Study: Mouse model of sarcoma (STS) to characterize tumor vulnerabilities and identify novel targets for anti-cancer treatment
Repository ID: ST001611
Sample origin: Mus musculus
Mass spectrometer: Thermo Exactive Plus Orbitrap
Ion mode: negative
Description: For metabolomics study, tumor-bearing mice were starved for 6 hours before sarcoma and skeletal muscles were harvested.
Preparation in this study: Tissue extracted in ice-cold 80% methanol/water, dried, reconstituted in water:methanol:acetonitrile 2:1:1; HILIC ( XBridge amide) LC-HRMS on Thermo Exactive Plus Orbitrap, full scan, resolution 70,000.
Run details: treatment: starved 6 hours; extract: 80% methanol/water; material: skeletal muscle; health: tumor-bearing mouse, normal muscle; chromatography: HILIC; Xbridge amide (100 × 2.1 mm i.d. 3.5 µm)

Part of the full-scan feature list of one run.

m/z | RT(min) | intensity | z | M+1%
258.146 | 4.26 | 5.8e3 | - | -
96.067 | 4.29 | 6.9e4 | - | -
251.079 | 4.29 | 6.7e4 | 1 | 11
114.031 | 4.29 | 6.5e4 | - | -
112.065 | 4.29 | 1.1e4 | - | -
302.066 | 4.29 | 7.7e3 | - | -
137.047 | 4.29 | 7.4e3 | - | -
155.002 | 4.31 | 8.7e4 | - | -
179.038 | 4.31 | 2.0e4 | - | -
313.079 | 4.31 | 5.7e3 | - | -
223.028 | 4.33 | 2.0e4 | - | -
108.020 | 4.33 | 1.8e4 | - | -
868.565 | 4.33 | 1.6e4 | - | -
791.540 | 4.33 | 7.6e3 | - | -
164.058 | 4.35 | 5.2e4 | - | -
152.023 | 4.35 | 2.5e4 | - | -
151.033 | 4.35 | 1.1e4 | - | -
157.029 | 4.38 | 2.0e4 | - | -
240.059 | 4.38 | 5.5e3 | - | -
71.025 | 4.42 | 7.6e3 | - | -
97.004 | 4.44 | 3.0e5 | 1 | 4
158.040 | 4.44 | 1.9e5 | - | -
140.010 | 4.44 | 7.4e4 | - | -
305.099 | 4.44 | 3.4e4 | - | -
337.063 | 4.44 | 2.3e4 | - | -
179.019 | 4.44 | 9.9e3 | - | -
193.014 | 4.44 | 5.6e3 | - | -
353.037 | 4.44 | 5.6e3 | - | -
157.042 | 4.47 | 1.6e4 | - | -
203.104 | 4.49 | 1.7e4 | - | -
214.995 | 4.49 | 8.9e3 | - | -
372.197 | 4.51 | 9.4e4 | 1 | 32
158.034 | 4.51 | 6.0e4 | - | -
766.382 | 4.51 | 4.1e4 | - | -
239.040 | 4.51 | 3.7e4 | - | -
159.041 | 4.51 | 2.6e4 | - | -
141.980 | 4.51 | 1.4e4 | - | -
84.009 | 4.51 | 1.3e4 | - | -
124.052 | 4.51 | 8.2e3 | - | -
115.028 | 4.51 | 7.5e3 | - | -
269.051 | 4.51 | 6.5e3 | - | -
762.513 | 4.54 | 2.4e5 | 1 | 49
139.985 | 4.54 | 1.6e5 | - | -
738.349 | 4.54 | 8.7e4 | - | -
174.041 | 4.54 | 8.5e4 | 1 | 6
96.067 | 4.54 | 8.4e4 | - | -
794.413 | 4.54 | 3.6e4 | 1 | 43
96.179 | 4.54 | 3.3e4 | - | -
822.444 | 4.54 | 2.0e4 | - | -
790.536 | 4.54 | 1.2e4 | - | -
96.009 | 4.54 | 1.2e4 | - | -
740.353 | 4.54 | 8.8e3 | - | -
84.726 | 4.54 | 8.4e3 | - | -
720.358 | 4.54 | 8.2e3 | - | -
586.097 | 4.54 | 7.9e3 | - | -
107.025 | 4.54 | 7.0e3 | - | -
123.009 | 4.54 | 5.9e3 | - | -
891.600 | 4.56 | 4.3e4 | - | -
155.046 | 4.56 | 1.4e4 | - | -
292.545 | 4.56 | 1.3e4 | - | -
163.113 | 4.58 | 1.8e4 | - | -
296.100 | 4.58 | 1.4e4 | - | -
170.979 | 4.58 | 7.3e3 | - | -
163.061 | 4.60 | 2.6e4 | - | -
116.080 | 4.60 | 8.9e3 | - | -
76.970 | 4.63 | 7.5e4 | - | -
158.119 | 4.65 | 1.4e5 | 1 | 9
155.002 | 4.65 | 8.9e4 | - | -
93.400 | 4.65 | 1.6e4 | - | -
201.125 | 4.65 | 1.2e4 | - | -
196.073 | 4.65 | 9.2e3 | - | -
115.076 | 4.68 | 1.2e5 | - | -
185.155 | 4.68 | 3.7e4 | 1 | 17
240.099 | 4.68 | 1.4e4 | - | -
823.447 | 4.68 | 9.3e3 | - | -
257.078 | 4.68 | 7.3e3 | - | -
110.036 | 4.72 | 2.9e4 | - | -
764.551 | 4.72 | 1.6e4 | 1 | 42
124.063 | 4.72 | 1.0e4 | - | -
152.058 | 4.72 | 6.3e3 | - | -
125.900 | 4.72 | 5.5e3 | - | -
135.066 | 4.82 | 1.3e4 | - | -
126.031 | 4.82 | 1.1e4 | - | -
93.512 | 4.84 | 1.5e4 | - | -
248.973 | 4.84 | 1.0e4 | - | -
788.528 | 4.86 | 9.1e4 | 1 | 49
739.352 | 4.86 | 3.3e4 | - | -
767.385 | 4.86 | 1.5e4 | - | -
299.125 | 4.86 | 1.4e4 | - | -
843.561 | 4.86 | 1.2e4 | 1 | 38
710.318 | 4.89 | 1.5e5 | 1 | 34
157.123 | 4.89 | 1.2e5 | - | -
848.587 | 4.89 | 3.9e4 | 1 | 51
359.147 | 4.89 | 2.6e4 | 1 | 21
850.477 | 4.89 | 1.1e4 | - | -
98.036 | 4.89 | 8.9e3 | - | -
125.900 | 4.89 | 6.1e3 | - | -
90.734 | 4.91 | 1.6e4 | - | -
816.538 | 4.91 | 6.6e3 | - | -
367.359 | 4.91 | 6.1e3 | - | -
78.927 | 4.91 | 5.6e3 | - | -
340.250 | 4.96 | 1.0e4 | - | -
89.023 | 4.98 | 3.0e4 | - | -
286.105 | 4.98 | 2.6e4 | - | -
792.573 | 4.98 | 2.5e4 | 1 | 20
226.083 | 5.01 | 1.6e5 | - | -
156.103 | 5.01 | 1.4e4 | - | -
90.845 | 5.01 | 1.1e4 | - | -
93.046 | 5.03 | 1.5e4 | - | -
826.564 | 5.03 | 1.4e4 | - | -
141.014 | 5.03 | 8.5e3 | - | -
155.002 | 5.08 | 7.8e4 | - | -
82.949 | 5.08 | 7.1e3 | - | -
125.900 | 5.08 | 6.8e3 | - | -
250.145 | 5.08 | 5.8e3 | - | -
746.516 | 5.10 | 1.9e5 | 1 | 48
790.566 | 5.10 | 1.9e5 | 1 | 48
90.734 | 5.10 | 6.9e4 | - | -
93.401 | 5.10 | 4.2e4 | - | -
738.511 | 5.10 | 3.5e4 | 1 | 48
227.087 | 5.10 | 1.6e4 | - | -
238.088 | 5.10 | 1.4e4 | 1 | 22
96.291 | 5.10 | 1.0e4 | - | -
87.843 | 5.10 | 6.7e3 | - | -
129.019 | 5.17 | 7.4e4 | - | -
772.534 | 5.22 | 6.4e4 | 1 | 51
114.936 | 5.22 | 5.8e4 | - | -
121.051 | 5.22 | 3.5e4 | - | -
742.538 | 5.22 | 1.4e4 | - | -
253.093 | 5.24 | 1.4e5 | - | -
181.072 | 5.24 | 2.4e4 | - | -
160.062 | 5.24 | 2.2e4 | - | -
196.025 | 5.24 | 8.4e3 | - | -
239.078 | 5.24 | 7.3e3 | - | -
194.075 | 5.24 | 5.8e3 | - | -
267.068 | 5.29 | 2.9e4 | - | -
193.072 | 5.31 | 6.7e4 | - | -
765.529 | 5.31 | 1.6e4 | - | -
267.090 | 5.31 | 1.6e4 | - | -
267.059 | 5.31 | 1.4e4 | - | -
303.050 | 5.31 | 1.2e4 | - | -
268.071 | 5.34 | 2.3e4 | - | -
254.096 | 5.34 | 1.4e4 | - | -
125.900 | 5.36 | 6.2e3 | - | -
135.031 | 5.38 | 1.7e5 | 1 | 6
92.025 | 5.38 | 7.3e3 | - | -
349.077 | 5.41 | 2.1e4 | - | -
165.077 | 5.41 | 2.0e4 | - | -
90.957 | 5.41 | 6.3e3 | - | -
820.594 | 5.41 | 5.7e3 | - | -
289.056 | 5.43 | 6.0e3 | - | -
89.022 | 5.46 | 1.1e4 | - | -
743.543 | 5.48 | 5.9e3 | - | -
714.511 | 5.50 | 2.3e4 | 1 | 49
139.026 | 5.50 | 9.8e3 | - | -
741.531 | 5.50 | 9.2e3 | - | -
802.565 | 5.53 | 2.4e4 | - | -
696.302 | 5.53 | 6.2e3 | - | -
155.002 | 5.55 | 8.2e4 | - | -
114.936 | 5.55 | 5.7e4 | - | -
159.103 | 5.55 | 1.4e4 | - | -
247.005 | 5.55 | 6.6e3 | - | -
125.900 | 5.55 | 5.8e3 | - | -
157.123 | 5.58 | 1.4e5 | - | -
789.618 | 5.58 | 9.5e4 | 1 | 43
90.734 | 5.58 | 8.1e4 | - | -
150.042 | 5.58 | 5.9e4 | - | -
182.032 | 5.58 | 3.7e4 | - | -
90.845 | 5.58 | 3.1e4 | - | -
850.603 | 5.58 | 2.4e4 | - | -
740.527 | 5.58 | 1.9e4 | - | -
819.560 | 5.58 | 1.4e4 | 1 | 36
170.057 | 5.58 | 1.2e4 | - | -
878.596 | 5.58 | 1.2e4 | 1 | 58
116.035 | 5.58 | 1.0e4 | - | -
682.287 | 5.58 | 5.8e3 | - | -
137.036 | 5.60 | 5.8e4 | 1 | 7
144.103 | 5.60 | 2.0e4 | - | -
221.093 | 5.60 | 6.0e3 | - | -
93.046 | 5.62 | 3.5e4 | - | -
163.061 | 5.65 | 2.2e5 | - | -
803.569 | 5.65 | 1.3e4 | - | -
266.090 | 5.67 | 4.1e4 | - | -
824.585 | 5.67 | 2.0e4 | 1 | 51
851.606 | 5.67 | 1.4e4 | - | -
256.094 | 5.70 | 8.3e3 | - | -
157.123 | 5.79 | 1.3e5 | - | -
722.517 | 5.79 | 4.9e4 | 1 | 47
211.001 | 5.79 | 2.9e4 | - | -
328.046 | 5.79 | 9.7e3 | - | -
163.068 | 5.79 | 6.4e3 | - | -
147.066 | 5.82 | 3.1e4 | - | -
266.079 | 5.87 | 5.5e3 | - | -
223.078 | 5.89 | 5.7e4 | - | -
163.059 | 5.89 | 4.3e4 | - | -
223.073 | 5.89 | 2.6e4 | - | -
163.056 | 5.89 | 1.8e4 | - | -
223.094 | 5.89 | 1.6e4 | - | -
163.068 | 5.89 | 1.3e4 | - | -
223.068 | 5.89 | 1.0e4 | - | -
